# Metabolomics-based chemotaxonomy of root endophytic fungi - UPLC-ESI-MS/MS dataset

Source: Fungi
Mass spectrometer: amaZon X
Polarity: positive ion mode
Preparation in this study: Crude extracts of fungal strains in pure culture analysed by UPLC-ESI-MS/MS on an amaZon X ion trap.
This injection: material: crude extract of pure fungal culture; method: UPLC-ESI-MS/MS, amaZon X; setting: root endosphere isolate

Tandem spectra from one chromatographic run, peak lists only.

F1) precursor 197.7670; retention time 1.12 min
181.1160  74 | 179.2034  171 | 178.8654  104 | 167.0220  74 | 161.0382  999 | 152.9639  68 | 150.9734  249 | 149.0548  762 | 139.0479  355 | 137.1100  544 | 135.0810  63 | 127.0667  66 | 123.0538  108 | 121.0535  981 | 119.0337  191 | 116.9282  98 | 107.0478  75 | 105.0220  102

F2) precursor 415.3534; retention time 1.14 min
397.1370  77 | 396.2071  36 | 381.1922  32 | 373.2757  41 | 369.8607  39 | 357.9516  35 | 353.9737  49 | 341.8673  69 | 324.0228  38 | 268.1468  37 | 252.2726  44 | 236.9969  31 | 221.0506  167 | 220.0140  152 | 218.9907  999

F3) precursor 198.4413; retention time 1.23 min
179.0341  133 | 163.0072  49 | 161.9798  75 | 161.0220  907 | 153.0137  62 | 151.0397  87 | 149.0615  999 | 139.0952  209 | 137.0967  204 | 134.8990  40 | 134.1457  70 | 133.0549  266 | 127.0160  68 | 123.0453  154 | 121.0703  467 | 117.0526  45 | 115.0969  49 | 105.0583  56

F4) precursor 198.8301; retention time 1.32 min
181.0194  226 | 180.0842  67 | 179.1568  95 | 171.1144  121 | 164.0818  99 | 161.0010  999 | 151.0526  520 | 149.0803  403 | 139.0160  232 | 137.0852  343 | 135.0747  87 | 133.0481  252 | 125.1153  115 | 124.1155  58 | 121.0483  407 | 117.1153  67 | 115.0844  119 | 107.0997  258

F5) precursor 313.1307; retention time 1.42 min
302.3343  500 | 300.9598  361 | 298.9880  416 | 297.0753  473 | 295.1520  468 | 293.2023  301 | 289.7391  251 | 267.1637  519 | 258.2725  317 | 253.2756  270 | 239.1365  251 | 227.1199  456 | 211.1544  291 | 195.0216  265 | 145.1467  292 | 121.0612  339 | 114.1209  999 | 109.0708  522

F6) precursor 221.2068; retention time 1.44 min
218.9903  531 | 202.0814  371 | 199.8344  842 | 192.1475  355 | 187.9597  235 | 183.2115  758 | 182.9899  254 | 159.1440  267 | 131.1090  372 | 122.0066  999

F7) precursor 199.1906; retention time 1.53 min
181.0103  423 | 171.0531  57 | 164.0220  31 | 163.0516  999 | 158.9267  86 | 148.9945  58 | 139.1156  35 | 137.0224  41 | 135.1233  45 | 107.0210  43

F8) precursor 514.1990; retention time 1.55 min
496.0162  174 | 478.9080  46 | 477.9887  260 | 477.4042  32 | 459.9861  45 | 450.0128  31 | 432.9975  55 | 432.0063  35 | 416.0878  999 | 415.0820  72 | 414.0567  65 | 407.0405  35 | 389.0218  79 | 316.8254  44 | 316.0476  64 | 297.9653  78 | 279.9215  34

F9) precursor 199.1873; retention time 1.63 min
181.0469  299 | 163.0786  999 | 135.0120  81 | 125.0869  121 | 121.0865  140

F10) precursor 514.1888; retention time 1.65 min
496.0100  96 | 495.7471  49 | 478.9499  82 | 478.4542  40 | 477.9789  302 | 459.9711  40 | 453.8903  38 | 432.9973  54 | 431.9395  52 | 416.1007  999 | 414.9615  112 | 413.9897  43 | 406.9953  36 | 389.0524  63 | 371.0057  42 | 317.1186  58 | 315.9509  44 | 297.9691  108

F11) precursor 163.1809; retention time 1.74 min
143.9534  298 | 135.0839  999 | 120.9479  132 | 117.0498  154

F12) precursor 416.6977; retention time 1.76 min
414.0364  176 | 401.1984  651 | 399.0192  296 | 396.9147  310 | 389.9933  233 | 388.9917  163 | 365.7667  164 | 356.8752  155 | 328.1161  178 | 317.0399  312 | 303.1528  160 | 237.9742  172 | 234.8819  194 | 221.0433  877 | 219.9228  256 | 219.0218  999 | 218.1166  225 | 199.0577  369

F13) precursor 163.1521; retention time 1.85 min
153.0529  999 | 142.9576  292 | 103.0698  454

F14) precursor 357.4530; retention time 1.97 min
339.2807  395 | 339.1173  899 | 338.2146  999 | 337.2351  241 | 336.8270  255 | 333.8951  421 | 329.7718  352 | 326.0905  348 | 320.9283  272 | 315.9800  242 | 315.8437  427 | 313.1013  276 | 311.2572  282 | 310.8140  426 | 265.2936  362 | 257.0860  879 | 181.0843  483 | 163.0417  247

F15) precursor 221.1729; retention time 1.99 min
206.9591  704 | 205.8658  247 | 203.0794  999 | 202.7614  948 | 201.1460  280 | 198.9594  787 | 193.0540  210 | 185.2112  364 | 184.9593  101 | 176.1157  319 | 160.1456  231 | 159.0842  456 | 140.9896  124 | 122.0529  612

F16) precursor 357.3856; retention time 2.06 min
341.2946  283 | 340.8625  306 | 339.3777  402 | 339.1733  999 | 323.8031  351 | 320.9091  410 | 316.0129  407 | 315.0059  390 | 313.1534  279 | 312.0341  303 | 302.9207  275 | 269.0808  297 | 265.1323  285 | 257.1478  303 | 256.9627  547 | 247.2078  440 | 163.0956  292 | 159.1466  396

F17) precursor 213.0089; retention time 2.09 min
203.8031  555 | 196.1589  271 | 195.9329  522 | 195.0206  765 | 194.0977  256 | 194.0274  999 | 177.1901  703 | 177.0286  819 | 152.9281  811 | 137.1157  236 | 136.0512  300 | 135.1432  244 | 135.0247  767 | 125.1467  744 | 123.0963  417 | 121.1156  257 | 115.0531  571 | 100.0842  571

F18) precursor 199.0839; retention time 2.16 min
181.0685  999 | 180.8335  169 | 179.0029  632 | 176.8929  37 | 164.9593  360 | 163.0000  407 | 158.9167  902 | 158.0212  89 | 155.0210  120 | 153.0838  66 | 151.9278  452 | 145.0844  305 | 137.1780  833 | 126.9799  779 | 116.9903  521 | 114.1098  220 | 113.1162  180 | 111.0530  579

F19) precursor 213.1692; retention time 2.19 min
196.9513  870 | 193.0844  536 | 185.0843  282 | 181.9277  133 | 177.1173  636 | 167.9906  577 | 159.2094  635 | 157.9280  634 | 153.0343  654 | 151.0845  460 | 137.1466  637 | 134.9532  333 | 133.0533  373 | 115.1068  138 | 111.0532  999 | 109.1154  473 | 107.1469  578 | 103.1156  700

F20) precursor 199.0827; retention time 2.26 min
182.1638  439 | 181.8637  84 | 180.9261  96 | 180.1469  354 | 179.0215  106 | 171.0212  92 | 163.0468  513 | 161.0252  321 | 158.9220  622 | 151.9918  140 | 139.0217  205 | 135.1040  999 | 133.0853  80 | 114.8970  198 | 114.0446  101 | 110.9907  151

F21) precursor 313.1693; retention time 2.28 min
296.3248  777 | 295.9720  372 | 295.0871  793 | 294.2406  377 | 284.0536  543 | 275.0585  418 | 272.7407  374 | 267.1930  999 | 257.1880  444 | 237.1139  532 | 227.1131  380 | 220.8656  441 | 206.0531  403 | 161.1155  372 | 139.1783  500 | 137.1537  448 | 135.0630  438 | 109.1197  829

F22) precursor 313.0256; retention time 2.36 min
297.0748  330 | 296.1415  637 | 295.2263  673 | 294.9802  418 | 269.2720  371 | 267.1373  387 | 257.2051  999 | 255.9478  764 | 253.1931  436 | 251.0844  335 | 242.0217  627 | 229.0871  282 | 219.1545  285 | 210.9282  392 | 177.9561  327 | 115.0737  312 | 109.1032  333 | 107.1367  273

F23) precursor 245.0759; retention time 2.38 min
226.9885  272 | 226.0473  520 | 225.7716  215 | 225.1558  289 | 217.1440  545 | 215.0533  999 | 209.0993  197 | 201.1494  342 | 199.0761  243 | 186.0786  165 | 175.1702  141 | 173.1490  183 | 171.1468  156 | 160.9665  231 | 157.1154  247 | 133.0843  149 | 121.1043  181 | 120.0622  519

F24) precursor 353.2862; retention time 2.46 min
351.1231  258 | 336.1213  386 | 335.8027  364 | 335.2657  464 | 334.2177  367 | 334.0776  999 | 333.7718  268 | 325.0531  538 | 311.0753  354 | 308.8987  286 | 308.0552  250 | 307.0289  506 | 293.0453  242 | 284.9771  692 | 249.9827  410 | 214.9551  320 | 209.1436  280 | 172.9907  277

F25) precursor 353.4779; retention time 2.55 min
339.0187  305 | 336.9362  911 | 336.6790  325 | 336.1228  358 | 335.8820  685 | 335.1431  580 | 334.1695  999 | 332.7202  408 | 311.0549  371 | 308.2145  417 | 307.9864  307 | 307.1880  995 | 305.8514  381 | 300.9280  343 | 293.0124  578 | 251.9691  864 | 215.9121  447 | 150.8982  299

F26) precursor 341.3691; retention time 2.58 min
338.8969  561 | 326.1327  565 | 325.1384  462 | 324.1673  645 | 323.0564  382 | 322.2451  998 | 316.8141  538 | 314.0316  325 | 309.1780  388 | 295.0477  322 | 285.1851  399 | 272.0532  814 | 251.9685  585 | 223.7718  711 | 209.9244  999 | 177.0146  383 | 133.0837  490 | 117.1384  442

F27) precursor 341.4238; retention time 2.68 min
324.3386  237 | 324.1044  177 | 322.9475  184 | 322.2421  999 | 311.8344  254 | 297.1512  170 | 295.9575  180 | 285.3323  325 | 266.0231  287 | 262.1470  201 | 244.2742  195 | 224.0291  221 | 209.8579  317 | 189.0845  197 | 180.9876  221 | 165.0218  202 | 161.0531  180 | 123.0470  182

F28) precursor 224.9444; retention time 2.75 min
208.9949  177 | 205.9906  307 | 204.9776  999 | 202.9900  296 | 201.9581  121 | 200.8342  61 | 195.0844  561 | 189.0537  131 | 180.9909  283 | 163.1144  155 | 129.0506  340 | 100.0831  984

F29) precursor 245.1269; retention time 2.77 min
229.8654  159 | 228.9959  313 | 227.0723  542 | 226.1502  296 | 225.9594  174 | 224.9942  598 | 217.1358  158 | 216.0617  274 | 215.1109  999 | 213.0215  253 | 198.9049  175 | 197.0460  361 | 181.9594  471 | 172.8503  362 | 159.0658  335 | 150.8343  297 | 125.1157  230 | 120.0416  188

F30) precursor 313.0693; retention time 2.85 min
295.2182  927 | 270.2078  588 | 268.8926  471 | 265.9489  537 | 257.1338  738 | 255.1109  817 | 250.9911  800 | 249.9608  731 | 243.1845  560 | 227.1443  583 | 221.0387  511 | 217.2135  999 | 215.1272  666 | 174.1156  706 | 172.1595  625 | 163.1155  554 | 132.9727  518 | 123.0982  902

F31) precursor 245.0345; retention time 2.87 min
227.1413  225 | 225.7739  86 | 225.0680  744 | 217.0024  130 | 216.0989  153 | 215.1144  999 | 201.1187  646 | 199.1429  148 | 187.2425  120 | 186.2410  93 | 164.1158  100 | 155.0781  115 | 149.1761  76 | 144.9905  229 | 136.0845  190 | 131.0044  268 | 120.1368  78 | 119.9965  179

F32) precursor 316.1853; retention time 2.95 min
299.0571  728 | 296.9709  290 | 296.2760  372 | 293.2095  271 | 271.1056  212 | 268.1307  341 | 257.0088  306 | 255.1615  232 | 248.9593  544 | 245.0034  573 | 239.0165  441 | 212.0569  218 | 208.9908  332 | 184.0470  696 | 181.0845  255 | 147.1134  193 | 123.0951  999 | 103.0254  241

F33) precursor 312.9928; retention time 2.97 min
297.1679  179 | 296.1048  319 | 295.1589  318 | 294.0716  196 | 293.0741  999 | 275.1273  430 | 267.1982  335 | 252.9200  175 | 232.8821  176 | 229.1038  182 | 225.0393  182 | 213.1741  376 | 205.2404  174 | 189.0219  207 | 177.0303  454 | 163.0448  283 | 145.0057  581 | 123.0818  323

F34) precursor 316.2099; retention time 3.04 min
301.8980  37 | 299.8034  41 | 299.0117  43 | 298.0662  100 | 297.2343  109 | 296.2331  53 | 271.9657  55 | 268.0879  41 | 257.2123  57 | 256.9839  60 | 255.0176  37 | 243.3053  48 | 224.9906  36 | 184.0824  35 | 171.9562  45 | 128.1530  118 | 123.0931  218 | 102.1080  999

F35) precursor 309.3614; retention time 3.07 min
291.0266  999 | 289.8369  236 | 284.7112  139 | 278.0151  143 | 274.0351  228 | 273.3353  131 | 273.0201  817 | 265.9122  178 | 263.0739  299 | 255.0163  272 | 253.9931  118 | 247.1288  138 | 245.9940  112 | 244.9950  728 | 216.9556  168 | 207.0044  124 | 179.0821  129 | 167.0458  629

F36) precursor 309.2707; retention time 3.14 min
291.0703  773 | 289.9885  127 | 286.2097  73 | 282.1469  113 | 273.0684  999 | 265.0610  81 | 263.0560  280 | 247.0391  143 | 245.9936  157 | 245.0208  601 | 236.0531  94 | 234.9848  171 | 189.1051  84 | 181.0526  81 | 176.9851  191 | 167.0183  422 | 161.0412  144 | 133.0220  78

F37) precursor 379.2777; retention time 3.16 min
363.3675  784 | 362.8169  612 | 362.0270  571 | 361.2774  999 | 359.4182  645 | 351.7379  680 | 333.8657  464 | 332.0177  534 | 300.9281  765 | 295.1469  649 | 265.1783  464 | 253.1538  528 | 212.1468  511 | 200.1151  453 | 197.9874  556 | 194.1470  478 | 157.0807  882 | 142.1077  779

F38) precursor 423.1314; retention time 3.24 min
413.9911  415 | 407.3961  449 | 406.0853  424 | 405.7101  333 | 405.1497  999 | 403.9191  470 | 400.3716  356 | 397.1464  383 | 395.8235  312 | 381.7904  718 | 379.1156  401 | 368.0844  333 | 365.2338  365 | 346.9895  625 | 337.1422  360 | 321.2719  650 | 247.1156  391 | 131.9907  493

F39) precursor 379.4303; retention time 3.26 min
369.3712  409 | 367.0530  336 | 362.1465  611 | 361.0103  567 | 360.0076  999 | 355.8970  440 | 349.9867  692 | 342.1156  332 | 334.1001  762 | 307.0538  350 | 293.0542  354 | 287.1143  815 | 268.9592  502 | 254.9908  546 | 227.1342  354 | 199.1900  639 | 183.1781  400 | 173.0531  328

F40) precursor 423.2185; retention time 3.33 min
407.0835  803 | 406.0547  532 | 404.9722  525 | 404.1257  999 | 403.7541  824 | 392.1468  464 | 391.0400  586 | 381.9347  666 | 380.0869  465 | 379.1527  623 | 373.9279  480 | 361.1061  543 | 360.0051  472 | 331.6756  463 | 297.2403  480 | 283.0092  760 | 237.0855  532 | 234.1157  423

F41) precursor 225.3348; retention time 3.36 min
208.8342  706 | 207.1388  672 | 206.8032  441 | 206.0904  867 | 205.8592  909 | 204.9300  235 | 200.8882  999 | 194.9279  276 | 193.9278  108 | 189.0170  77 | 181.1737  80 | 178.9282  690 | 165.1967  32 | 140.1770  473

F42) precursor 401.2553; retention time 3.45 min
384.2415  281 | 383.2029  299 | 357.2866  643 | 333.2093  177 | 314.1393  243 | 313.1460  580 | 295.1550  334 | 269.0784  214 | 251.0624  523 | 242.0190  164 | 215.1269  332 | 189.0159  605 | 177.0536  228 | 176.8727  274 | 171.0717  196 | 147.1010  193 | 145.0372  877 | 133.0703  999

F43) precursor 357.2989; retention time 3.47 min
339.1396  601 | 338.3398  193 | 338.0579  249 | 312.9830  250 | 312.0967  216 | 308.0588  250 | 269.0779  370 | 265.2214  315 | 255.9807  198 | 251.2335  193 | 215.0409  189 | 207.0340  293 | 189.1502  413 | 177.0547  442 | 163.0511  381 | 151.0042  202 | 145.1107  550 | 133.0183  999

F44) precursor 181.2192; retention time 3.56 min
163.0656  363 | 160.9584  63 | 151.0785  86 | 144.9519  64 | 139.0891  157 | 135.0266  276 | 133.1582  52 | 124.9820  147 | 123.0520  999 | 121.1186  246 | 111.0772  31 | 107.0840  143

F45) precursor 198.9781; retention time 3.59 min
181.0412  999 | 179.0567  385 | 178.0528  101 | 166.9959  152 | 164.0935  183 | 162.9851  356 | 158.9503  131 | 150.9636  257 | 145.1774  211 | 135.0732  200 | 125.0872  131 | 124.8655  82 | 122.1417  140 | 121.1108  155 | 117.0292  259 | 109.0216  137 | 107.1155  103

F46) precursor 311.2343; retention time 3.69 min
294.0354  102 | 293.0266  568 | 276.0517  156 | 275.0466  999 | 257.1056  30 | 167.0088  70

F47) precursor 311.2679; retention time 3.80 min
294.0727  47 | 293.0421  587 | 276.0220  72 | 275.0560  999 | 188.0318  60 | 177.0445  204 | 167.0097  94 | 145.0770  76

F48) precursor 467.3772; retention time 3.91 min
451.0977  123 | 450.0334  168 | 449.0620  272 | 448.2394  397 | 447.9787  168 | 432.0471  226 | 424.3112  234 | 423.1814  999 | 421.0839  105 | 419.9978  150 | 414.0519  157 | 406.9915  180 | 378.1564  340 | 374.9446  167 | 359.0531  147 | 343.3970  124 | 313.0858  157 | 288.0411  109

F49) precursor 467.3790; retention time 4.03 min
451.3669  197 | 450.2059  430 | 449.9969  187 | 449.0309  447 | 447.8577  235 | 440.1626  242 | 434.9657  385 | 431.9879  207 | 424.1292  211 | 423.1837  999 | 404.8948  183 | 381.1734  203 | 374.0247  269 | 343.0844  170 | 329.3969  186 | 286.9594  223 | 273.2094  184 | 270.0218  176

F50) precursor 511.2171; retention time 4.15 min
493.2109  138 | 481.9708  452 | 467.2018  865 | 465.0825  108 | 464.1007  579 | 463.6755  303 | 424.1844  144 | 423.2114  166 | 408.9600  133 | 407.9697  127 | 406.9946  199 | 406.0135  637 | 405.0764  129 | 380.1781  195 | 341.1975  243 | 329.1252  166 | 327.9468  999 | 318.0219  100

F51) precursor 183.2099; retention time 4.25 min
168.1146  64 | 163.0658  999 | 150.9890  71 | 147.0405  951 | 137.0219  146 | 135.1174  412 | 125.1465  173 | 123.0717  331 | 107.0531  248 | 101.1148  117

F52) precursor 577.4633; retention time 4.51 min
560.9478  326 | 533.1982  999 | 489.2075  855 | 445.1602  361 | 399.1795  324 | 383.1383  564 | 348.1158  354 | 339.1132  661 | 327.2409  365 | 320.3712  505 | 309.1009  572 | 295.0837  352 | 265.0195  346 | 215.0358  420 | 195.0618  331 | 189.0425  701 | 177.0630  705 | 171.1618  430

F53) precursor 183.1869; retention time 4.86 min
165.0458  999 | 142.0513  46 | 135.0531  375 | 120.9894  32 | 111.0066  270

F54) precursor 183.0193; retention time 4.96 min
165.1100  171 | 163.1064  233 | 151.1047  89 | 146.9751  30 | 145.0828  850 | 135.1189  443 | 134.0896  41 | 133.0675  858 | 121.0882  112 | 119.1495  59 | 119.0617  271 | 117.0752  999 | 107.1339  282 | 105.0747  81

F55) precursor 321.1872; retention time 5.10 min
303.0672  331 | 290.0124  139 | 289.0131  999 | 284.9918  43 | 272.0004  165 | 271.0121  830 | 261.0109  37 | 257.0179  35 | 244.0418  31 | 243.0577  139 | 234.9539  43 | 228.9946  42 | 227.0215  60 | 208.0523  33 | 207.0613  139 | 191.0800  52 | 151.0354  188 | 113.0420  56

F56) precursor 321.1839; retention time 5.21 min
304.1132  42 | 303.0292  290 | 290.0247  85 | 288.9924  999 | 285.0828  36 | 271.9954  83 | 271.0146  873 | 261.0609  46 | 257.0329  82 | 243.0612  133 | 235.0136  85 | 229.0684  64 | 219.0832  56 | 215.0217  49 | 207.0608  174 | 192.0695  33 | 191.0494  39 | 151.0218  181

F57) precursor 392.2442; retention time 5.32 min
377.0733  40 | 375.0621  51 | 374.0826  113 | 373.0979  287 | 361.0307  43 | 358.1483  63 | 346.1187  40 | 345.0206  220 | 331.0226  50 | 311.7179  58 | 310.6830  54 | 310.2072  43 | 309.9379  68 | 309.0476  47 | 299.0322  73 | 283.0453  69 | 207.0433  159 | 183.1122  999

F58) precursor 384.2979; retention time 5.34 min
370.9963  141 | 367.0669  117 | 366.2959  122 | 365.1144  182 | 356.0533  80 | 339.3365  142 | 338.2327  232 | 337.7474  114 | 336.0842  101 | 324.1814  83 | 323.1653  113 | 310.9853  81 | 294.1507  307 | 293.0746  999 | 292.7192  128 | 292.0548  413 | 183.0806  230 | 181.0792  169

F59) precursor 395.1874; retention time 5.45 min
378.0727  47 | 377.2638  99 | 376.1311  59 | 375.0729  76 | 367.0938  48 | 291.1220  55 | 216.0516  43 | 215.0493  539 | 197.0485  227 | 182.0153  56 | 181.0588  999 | 179.0304  69 | 164.0458  63 | 163.0929  422 | 155.0566  78 | 139.0618  131 | 135.0949  49 | 125.0854  287

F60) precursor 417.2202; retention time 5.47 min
407.7837  79 | 401.1505  380 | 400.7103  82 | 400.1359  353 | 399.0721  999 | 398.1064  225 | 397.4623  71 | 397.0728  107 | 381.0595  69 | 371.9118  109 | 367.1103  70 | 340.9572  73 | 319.2121  74 | 237.0299  400 | 236.0069  360 | 235.0651  73 | 217.0006  78 | 203.0254  122

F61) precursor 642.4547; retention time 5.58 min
625.0244  394 | 624.0153  999 | 623.0502  200 | 608.0193  214 | 606.9570  570 | 605.9869  612 | 604.9796  121 | 587.9906  174 | 577.9652  135 | 572.0096  243 | 571.0061  755 | 570.0372  174 | 533.0432  136 | 532.0276  364 | 519.0839  117 | 504.0175  127 | 503.0055  139 | 476.0187  132

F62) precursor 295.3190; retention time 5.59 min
277.9967  83 | 277.0336  533 | 260.0669  145 | 259.0527  999 | 215.0754  31 | 151.0650  65

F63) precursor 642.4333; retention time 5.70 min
626.0154  130 | 625.0458  491 | 624.0200  999 | 623.3384  137 | 623.1328  895 | 607.9867  157 | 607.0251  418 | 605.9827  332 | 599.2180  146 | 577.9745  148 | 571.0240  679 | 542.0354  179 | 532.0330  263 | 504.0909  166 | 460.0872  179 | 343.0251  245 | 322.0319  562 | 305.0749  143

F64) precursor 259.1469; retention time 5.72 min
242.1882  96 | 241.0616  569 | 240.0443  234 | 238.9654  169 | 231.0454  999 | 229.9612  266 | 229.0312  262 | 227.0299  524 | 215.0764  659 | 213.0596  218 | 203.0097  137 | 190.9947  106 | 188.0541  116 | 187.0355  994 | 186.0241  99 | 160.0408  788 | 152.9906  134 | 151.0059  602

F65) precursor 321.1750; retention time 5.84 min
303.0991  100 | 290.0131  169 | 289.0140  999 | 285.1181  72 | 275.0727  39 | 272.0521  131 | 271.0316  485 | 257.1042  51 | 253.0159  48 | 243.0227  102 | 231.0773  60 | 227.0670  53 | 215.0296  39 | 208.0219  111 | 207.0336  991 | 191.0408  51 | 179.0688  37 | 151.0278  480

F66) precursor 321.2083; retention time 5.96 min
303.0804  177 | 302.8856  88 | 301.1347  74 | 290.0048  108 | 289.0214  999 | 285.0303  75 | 272.0081  92 | 271.0031  314 | 261.0030  87 | 247.1032  62 | 242.9991  86 | 226.9632  74 | 214.9683  81 | 208.0189  75 | 207.0180  697 | 190.9799  86 | 163.0606  62 | 151.0151  311

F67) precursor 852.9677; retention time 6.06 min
708.3995  124 | 707.3914  433 | 706.4261  999 | 399.3063  49 | 398.3749  233

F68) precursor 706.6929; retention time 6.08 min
689.1436  79 | 688.2064  53 | 687.1332  64 | 671.0078  54 | 657.9849  46 | 605.3987  49 | 563.2548  60 | 561.3470  351 | 560.3282  999 | 525.0649  55 | 399.2729  174 | 398.3309  672 | 387.1315  76 | 385.1405  69 | 384.0700  46 | 380.2738  107 | 369.2051  47 | 343.0359  121

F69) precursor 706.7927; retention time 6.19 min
689.2137  559 | 688.2681  197 | 686.9800  321 | 670.9662  203 | 670.0563  263 | 643.0046  447 | 593.8461  208 | 561.3622  731 | 560.3372  999 | 403.1599  214 | 401.0795  258 | 399.2397  631 | 398.3356  646 | 371.0904  306 | 370.1434  231 | 369.1066  320 | 359.0495  479 | 343.0431  221

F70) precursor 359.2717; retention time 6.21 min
348.0377  155 | 341.1021  704 | 340.6708  156 | 339.1119  236 | 328.1129  153 | 327.0339  410 | 323.1142  162 | 310.0343  157 | 299.0879  212 | 286.0781  203 | 285.0027  770 | 262.0500  187 | 237.1089  245 | 221.0601  999 | 207.0821  193 | 205.9648  206 | 154.0279  210 | 137.0704  166

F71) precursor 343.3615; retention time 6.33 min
327.0974  32 | 326.0430  263 | 325.1307  62 | 311.0546  100 | 307.1613  54 | 301.0025  155 | 284.9377  90 | 284.0294  98 | 283.0389  999 | 251.9945  32 | 250.9748  131 | 207.0770  37

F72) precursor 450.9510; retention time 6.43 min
434.2016  60 | 433.1629  76 | 432.2006  135 | 431.2241  625 | 417.1783  84 | 416.1844  401 | 392.1478  81 | 391.1963  365 | 375.1946  64 | 359.1607  38 | 358.0961  39 | 321.0708  92 | 290.0434  113 | 289.0211  999 | 260.0765  105 | 259.0489  144 | 180.1000  67 | 179.0569  134

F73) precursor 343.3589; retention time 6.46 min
327.9901  134 | 326.1320  654 | 325.0917  568 | 324.8122  139 | 324.0799  560 | 315.0531  122 | 311.1100  491 | 306.0643  126 | 300.9803  330 | 297.2336  239 | 283.0193  999 | 279.1584  186 | 269.0738  186 | 262.1509  124 | 250.9507  694 | 249.0803  162 | 224.0451  136 | 207.0361  205

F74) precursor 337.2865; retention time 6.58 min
320.0724  150 | 319.0637  999 | 305.0584  104 | 291.0712  91 | 278.0003  34 | 277.0264  211 | 223.0118  115 | 222.0323  831 | 221.0692  75 | 217.0322  74 | 207.0619  257 | 203.0570  34 | 192.0832  65 | 190.0964  69 | 174.0623  37 | 162.0269  32 | 133.0667  48 | 132.0331  44
